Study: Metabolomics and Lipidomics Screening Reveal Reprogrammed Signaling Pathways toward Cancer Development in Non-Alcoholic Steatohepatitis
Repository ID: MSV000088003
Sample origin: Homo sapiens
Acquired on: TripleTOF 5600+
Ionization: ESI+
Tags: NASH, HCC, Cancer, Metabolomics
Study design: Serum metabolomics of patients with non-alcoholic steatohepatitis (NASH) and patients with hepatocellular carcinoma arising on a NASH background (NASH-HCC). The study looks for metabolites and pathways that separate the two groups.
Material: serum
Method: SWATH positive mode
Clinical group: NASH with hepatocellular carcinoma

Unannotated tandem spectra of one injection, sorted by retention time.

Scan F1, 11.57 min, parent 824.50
```text
x=343.207 y=10000
x=328.226 y=2410
x=215.139 y=2283
x=344.212 y=2123
x=576.219 y=2006
x=810.458 y=1458
x=810.744 y=1295
x=644.144 y=1246
x=470.267 y=1193
x=817.961 y=1188
x=816.347 y=1182
x=187.146 y=1169
x=821.344 y=1141
x=812.180 y=1135
x=809.402 y=1075
x=815.404 y=1074
x=808.332 y=1069
x=812.402 y=1026
```

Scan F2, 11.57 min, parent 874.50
```text
x=414.301 y=10000
x=854.250 y=4985
x=454.290 y=4153
x=415.310 y=4065
x=862.403 y=3896
x=853.836 y=3894
x=862.502 y=3765
x=871.148 y=3625
x=343.210 y=3616
x=851.941 y=3047
x=855.423 y=3040
x=857.535 y=2922
x=450.318 y=2834
x=861.445 y=2800
x=853.265 y=2773
x=854.476 y=2761
x=644.160 y=2661
x=863.458 y=2646
```

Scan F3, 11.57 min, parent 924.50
```text
x=900.647 y=10000
x=414.293 y=7256
x=905.468 y=6953
x=592.217 y=6792
x=922.034 y=6611
x=920.494 y=6543
x=908.500 y=6079
x=464.282 y=6016
x=908.271 y=5840
x=906.362 y=5566
x=415.307 y=5234
x=919.477 y=5171
x=905.162 y=5132
x=916.408 y=5127
x=911.933 y=4924
x=922.369 y=4678
x=913.368 y=4656
x=912.769 y=4653
```

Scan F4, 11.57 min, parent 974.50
```text
x=899.626 y=10000
x=414.302 y=5908
x=900.638 y=4194
x=951.544 y=3420
x=951.372 y=3113
x=954.517 y=3003
x=967.167 y=2925
x=957.181 y=2913
x=951.623 y=2803
x=432.305 y=2612
x=964.998 y=2593
x=606.180 y=2581
x=415.303 y=2196
x=951.202 y=2135
x=972.225 y=2053
x=963.514 y=1945
x=962.586 y=1943
x=972.297 y=1942
```

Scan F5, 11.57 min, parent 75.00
```text
x=59.048 y=10000
x=60.080 y=1202
x=69.044 y=1177
x=53.000 y=1036
x=70.062 y=970
x=53.037 y=847
x=60.048 y=824
x=51.020 y=786
x=67.050 y=634
x=72.078 y=435
x=50.016 y=411
x=57.031 y=402
x=65.038 y=313
x=58.876 y=305
x=58.894 y=302
x=61.040 y=301
x=56.049 y=242
x=61.027 y=203
```

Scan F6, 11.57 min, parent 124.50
```text
x=118.088 y=10000
x=58.066 y=7183
x=59.049 y=2910
x=121.030 y=2849
x=65.040 y=2314
x=91.055 y=1827
x=106.068 y=1678
x=73.064 y=1636
x=119.085 y=1631
x=59.074 y=1537
x=72.080 y=1505
x=107.079 y=1483
x=70.067 y=1371
x=77.039 y=1257
x=122.099 y=1206
x=78.044 y=1082
x=111.076 y=1078
x=66.043 y=1052
```

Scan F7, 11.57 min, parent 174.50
```text
x=151.077 y=10000
x=165.092 y=8540
x=77.040 y=2050
x=91.054 y=1913
x=163.039 y=1912
x=135.046 y=1844
x=135.082 y=1774
x=149.024 y=1719
x=161.098 y=1630
x=152.079 y=1528
x=162.115 y=1486
x=164.041 y=1383
x=170.097 y=1364
x=150.069 y=1136
x=133.068 y=1105
x=166.095 y=1087
x=103.057 y=1066
x=105.070 y=1014
```

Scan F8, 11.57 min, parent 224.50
```text
x=151.076 y=10000
x=165.092 y=6709
x=193.086 y=4788
x=211.098 y=1541
x=152.080 y=1349
x=194.090 y=1112
x=166.095 y=1060
x=91.055 y=763
x=121.065 y=759
x=105.071 y=739
x=150.067 y=695
x=135.081 y=587
x=149.025 y=438
x=77.039 y=433
x=205.160 y=411
x=79.054 y=348
x=103.055 y=311
x=212.102 y=306
```

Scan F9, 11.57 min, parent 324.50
```text
x=255.112 y=10000
x=315.133 y=8979
x=283.107 y=8057
x=316.136 y=2927
x=256.115 y=2457
x=241.097 y=2217
x=307.123 y=2195
x=284.107 y=2191
x=240.089 y=2188
x=275.101 y=2163
x=229.097 y=1996
x=227.118 y=1852
x=212.095 y=1625
x=268.083 y=1299
x=210.093 y=878
x=239.083 y=818
x=238.086 y=801
x=302.233 y=764
```

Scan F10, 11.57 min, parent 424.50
```text
x=414.302 y=10000
x=415.307 y=4773
x=339.270 y=2893
x=321.260 y=1941
x=416.306 y=806
x=340.273 y=797
x=215.181 y=677
x=322.261 y=610
x=175.148 y=568
x=158.082 y=565
x=76.039 y=435
x=213.164 y=399
x=201.164 y=398
x=161.133 y=395
x=159.117 y=382
x=149.133 y=370
x=135.116 y=365
x=252.159 y=327
```

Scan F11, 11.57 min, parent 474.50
```text
x=464.281 y=10000
x=454.291 y=8921
x=470.268 y=8687
x=415.304 y=7495
x=462.267 y=6411
x=341.016 y=4966
x=414.301 y=4373
x=465.278 y=4233
x=445.120 y=4163
x=455.294 y=3916
x=471.273 y=3369
x=464.222 y=3164
x=429.092 y=2659
x=339.270 y=2150
x=472.261 y=2047
x=416.308 y=2004
x=466.286 y=1967
x=337.257 y=1909
```

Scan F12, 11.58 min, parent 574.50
```text
x=470.267 y=10000
x=554.255 y=5645
x=471.269 y=4775
x=414.302 y=4583
x=560.248 y=3054
x=454.292 y=2854
x=432.311 y=2488
x=555.254 y=2397
x=536.245 y=1492
x=449.335 y=1453
x=415.302 y=1337
x=556.256 y=1307
x=557.268 y=1302
x=565.242 y=1238
x=555.059 y=1085
x=158.912 y=1042
x=455.289 y=1030
x=472.267 y=1015
```

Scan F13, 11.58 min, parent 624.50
```text
x=607.337 y=10000
x=605.333 y=8574
x=609.350 y=6655
x=606.190 y=6626
x=357.183 y=6099
x=603.317 y=5767
x=610.180 y=4844
x=608.349 y=3455
x=611.183 y=3179
x=606.331 y=3057
x=174.886 y=2886
x=355.071 y=2590
x=611.346 y=2590
x=612.186 y=2520
x=607.191 y=2260
x=355.262 y=2256
x=373.276 y=2192
x=610.343 y=2119
```

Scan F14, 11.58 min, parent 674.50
```text
x=663.307 y=10000
x=664.307 y=6606
x=665.299 y=4602
x=667.305 y=3730
x=529.205 y=2622
x=461.157 y=2571
x=629.221 y=2184
x=333.147 y=2015
x=657.237 y=1875
x=653.286 y=1836
x=666.301 y=1737
x=647.242 y=1708
x=651.310 y=1650
x=662.266 y=1543
x=479.167 y=1467
x=547.213 y=1461
x=650.294 y=1436
x=657.352 y=1416
```

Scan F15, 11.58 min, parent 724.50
```text
x=721.207 y=10000
x=711.350 y=3870
x=722.211 y=3328
x=385.113 y=3013
x=515.106 y=2881
x=709.353 y=2296
x=480.275 y=2260
x=516.293 y=1960
x=369.141 y=1908
x=704.102 y=1815
x=705.217 y=1678
x=712.349 y=1582
x=701.227 y=1501
x=462.269 y=1498
x=715.308 y=1478
x=703.201 y=1398
x=705.261 y=1296
x=628.150 y=1288
```

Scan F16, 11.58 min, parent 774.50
```text
x=755.372 y=10000
x=756.385 y=6914
x=760.239 y=4719
x=414.300 y=4387
x=644.144 y=3442
x=770.343 y=3413
x=470.270 y=3350
x=432.310 y=3345
x=752.231 y=2922
x=763.285 y=2852
x=752.386 y=2559
x=454.298 y=2539
x=771.363 y=2524
x=757.398 y=2493
x=758.214 y=2488
x=764.073 y=2407
x=754.238 y=2222
x=758.366 y=2136
```

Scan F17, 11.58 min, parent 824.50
```text
x=343.208 y=10000
x=804.248 y=2761
x=801.416 y=2593
x=215.139 y=2510
x=328.216 y=2313
x=344.206 y=2225
x=817.408 y=2164
x=644.144 y=2133
x=809.828 y=1923
x=804.395 y=1917
x=427.285 y=1901
x=818.495 y=1854
x=592.212 y=1846
x=470.271 y=1816
x=812.321 y=1698
x=799.409 y=1681
x=801.646 y=1542
x=819.105 y=1539
```

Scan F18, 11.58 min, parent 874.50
```text
x=414.300 y=10000
x=862.498 y=4927
x=862.378 y=4502
x=853.241 y=3584
x=432.309 y=3206
x=871.983 y=2800
x=869.303 y=2783
x=871.348 y=2708
x=415.306 y=2401
x=858.433 y=2209
x=868.493 y=2141
x=857.119 y=2120
x=861.455 y=2054
x=867.436 y=1980
x=864.445 y=1965
x=853.438 y=1960
x=851.050 y=1942
x=870.554 y=1898
```

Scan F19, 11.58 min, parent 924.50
```text
x=900.635 y=10000
x=414.300 y=4724
x=902.295 y=4502
x=912.450 y=4404
x=901.661 y=3967
x=906.382 y=3860
x=914.441 y=3306
x=918.405 y=2769
x=916.396 y=2766
x=433.324 y=2749
x=921.556 y=2563
x=913.480 y=2554
x=910.464 y=2549
x=415.304 y=2324
x=464.283 y=2295
x=794.008 y=2264
x=910.395 y=2200
x=904.554 y=2192
```

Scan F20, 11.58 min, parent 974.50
```text
x=899.634 y=10000
x=900.632 y=7524
x=414.301 y=6216
x=963.383 y=2795
x=952.051 y=2761
x=950.599 y=2578
x=957.522 y=2507
x=432.308 y=1699
x=415.300 y=1674
x=961.490 y=1593
x=967.659 y=1592
x=962.193 y=1587
x=951.262 y=1447
x=949.413 y=1445
x=901.643 y=1415
x=957.857 y=1393
x=893.398 y=1360
x=965.603 y=1331
```

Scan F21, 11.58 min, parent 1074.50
```text
x=1057.035 y=10000
x=899.629 y=9844
x=1057.295 y=8276
x=979.584 y=8101
x=1057.543 y=8003
x=1056.787 y=7437
x=1057.795 y=6948
x=1056.534 y=5986
x=900.632 y=5620
x=1056.286 y=5386
x=470.263 y=5088
x=1059.551 y=4805
x=1058.291 y=4802
x=1066.537 y=4402
x=1058.057 y=4126
x=1067.298 y=3923
x=1060.557 y=3501
x=343.205 y=3440
```

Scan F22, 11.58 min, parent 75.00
```text
x=59.049 y=10000
x=61.039 y=1860
x=72.083 y=1516
x=53.002 y=1212
x=69.044 y=984
x=54.009 y=780
x=60.080 y=745
x=73.063 y=560
x=70.066 y=493
x=53.040 y=432
x=65.039 y=380
x=50.015 y=334
x=58.065 y=232
x=55.054 y=222
```

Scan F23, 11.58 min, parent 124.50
```text
x=118.087 y=10000
x=58.066 y=6079
x=59.049 y=3191
x=65.040 y=1965
x=91.055 y=1455
x=77.037 y=1382
x=72.083 y=1335
x=100.074 y=1313
x=121.028 y=1227
x=119.091 y=1213
x=59.074 y=1171
x=73.065 y=1169
x=93.056 y=1169
x=57.073 y=974
x=108.086 y=950
x=107.073 y=941
x=79.053 y=894
x=67.052 y=869
```

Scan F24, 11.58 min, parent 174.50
```text
x=151.075 y=10000
x=165.090 y=7407
x=91.054 y=2732
x=77.037 y=2131
x=152.077 y=2079
x=150.068 y=1725
x=105.068 y=1678
x=79.054 y=1353
x=162.111 y=1307
x=135.078 y=1251
x=121.066 y=1238
x=135.040 y=1057
x=171.141 y=1005
x=120.058 y=972
x=103.051 y=971
x=169.085 y=934
x=149.023 y=934
x=93.068 y=828
```

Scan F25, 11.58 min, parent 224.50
```text
x=151.075 y=10000
x=165.091 y=6357
x=193.086 y=4707
x=211.097 y=2050
x=166.094 y=1493
x=152.079 y=1296
x=194.090 y=1238
x=91.052 y=903
x=121.063 y=775
x=150.067 y=667
x=105.068 y=658
x=77.037 y=561
x=135.079 y=497
x=79.052 y=424
x=149.023 y=394
x=205.158 y=323
x=103.052 y=315
x=120.056 y=298
```

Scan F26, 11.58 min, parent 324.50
```text
x=255.114 y=10000
x=283.109 y=9326
x=315.135 y=9175
x=241.099 y=3684
x=316.137 y=2898
x=256.118 y=2455
x=229.099 y=2307
x=227.118 y=2145
x=284.113 y=2098
x=240.090 y=1873
x=307.131 y=1660
x=275.105 y=1605
x=226.073 y=1438
x=268.087 y=1256
x=210.091 y=1201
x=212.097 y=1193
x=266.083 y=1116
x=302.236 y=806
```

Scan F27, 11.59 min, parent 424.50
```text
x=414.300 y=10000
x=415.305 y=4412
x=339.271 y=3320
x=321.259 y=2539
x=416.309 y=946
x=340.275 y=891
x=322.261 y=781
x=215.180 y=668
x=158.083 y=657
x=161.133 y=646
x=201.164 y=606
x=175.149 y=603
x=147.118 y=598
x=159.118 y=547
x=149.133 y=546
x=133.101 y=544
x=76.039 y=533
x=135.119 y=509
```

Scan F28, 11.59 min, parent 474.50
```text
x=470.264 y=10000
x=464.280 y=8169
x=454.293 y=7422
x=462.267 y=5732
x=471.266 y=4019
x=415.301 y=3975
x=465.283 y=3123
x=414.297 y=2744
x=472.270 y=2493
x=455.290 y=2290
x=463.264 y=1959
x=341.016 y=1871
x=289.178 y=1758
x=445.115 y=1715
x=337.253 y=1696
x=339.269 y=1322
x=321.257 y=1219
x=307.190 y=1162
```

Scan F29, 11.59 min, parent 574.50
```text
x=470.269 y=10000
x=554.248 y=5146
x=471.274 y=3311
x=414.299 y=3132
x=560.249 y=3032
x=454.291 y=2786
x=555.263 y=2600
x=396.046 y=1693
x=472.266 y=1456
x=158.913 y=1356
x=556.261 y=1310
x=536.246 y=1284
x=561.256 y=1268
x=518.240 y=1263
x=415.304 y=1132
x=432.304 y=1033
x=559.481 y=960
x=455.301 y=933
```

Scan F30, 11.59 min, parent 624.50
```text
x=606.194 y=10000
x=605.334 y=9946
x=607.343 y=9487
x=609.352 y=8154
x=603.309 y=6943
x=357.182 y=6030
x=610.186 y=5503
x=606.342 y=4419
x=607.197 y=4116
x=373.276 y=3762
x=608.359 y=3684
x=174.887 y=3604
x=610.353 y=3535
x=358.186 y=3506
x=608.191 y=3003
x=355.262 y=2725
x=355.073 y=2695
x=303.168 y=2603
```
